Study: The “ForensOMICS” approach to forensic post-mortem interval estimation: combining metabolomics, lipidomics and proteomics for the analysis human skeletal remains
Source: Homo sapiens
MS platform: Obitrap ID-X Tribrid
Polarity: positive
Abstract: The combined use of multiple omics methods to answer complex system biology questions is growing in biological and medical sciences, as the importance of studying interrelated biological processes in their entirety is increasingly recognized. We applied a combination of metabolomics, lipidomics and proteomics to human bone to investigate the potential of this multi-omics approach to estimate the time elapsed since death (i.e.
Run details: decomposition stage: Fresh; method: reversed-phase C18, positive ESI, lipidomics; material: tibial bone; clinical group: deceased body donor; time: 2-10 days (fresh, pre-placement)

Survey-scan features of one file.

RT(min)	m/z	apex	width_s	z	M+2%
14.76	552.485	8.6e5	2	-	-
14.76	705.515	8.6e5	4	-	-
14.76	628.465	8.5e5	5	-	-
14.76	524.454	8.5e5	2	-	-
14.76	706.489	8.5e5	3	-	-
14.76	819.513	8.5e5	8	-	-
14.76	556.862	8.4e5	3	-	-
14.76	794.040	8.4e5	3	2	-
14.76	576.415	8.1e5	2	-	-
14.76	561.399	8.0e5	4	-	-
14.76	837.593	8.0e5	3	-	-
14.76	716.518	7.9e5	5	-	-
14.76	881.620	7.9e5	3	-	-
14.76	823.077	7.9e5	5	-	-
14.76	954.154	7.1e5	6	-	-
14.76	692.837	7.0e5	3	-	-
14.76	634.878	6.9e5	7	-	-
14.76	760.824	6.9e5	4	-	-
14.76	617.463	6.7e5	3	-	-
14.76	735.997	6.3e5	3	-	-
14.76	867.104	6.3e5	3	-	-
14.76	532.388	6.2e5	3	-	-
14.76	620.440	6.1e5	3	-	-
14.76	691.972	6.1e5	4	-	-
14.76	841.526	5.9e5	5	-	-
14.76	652.414	5.6e5	2	-	-
14.78	671.464	6.4e5	13	-	-
14.79	464.301	6.1e5	6	-	-
14.80	666.801	5.9e5	3	-	-
14.84	569.071	7.6e5	8	-	-
14.87	848.772	3.4e6	3	-	-
14.87	881.759	7.5e5	5	-	-
14.97	874.787	3.9e6	2	-	-
14.97	902.818	3.3e6	2	-	-
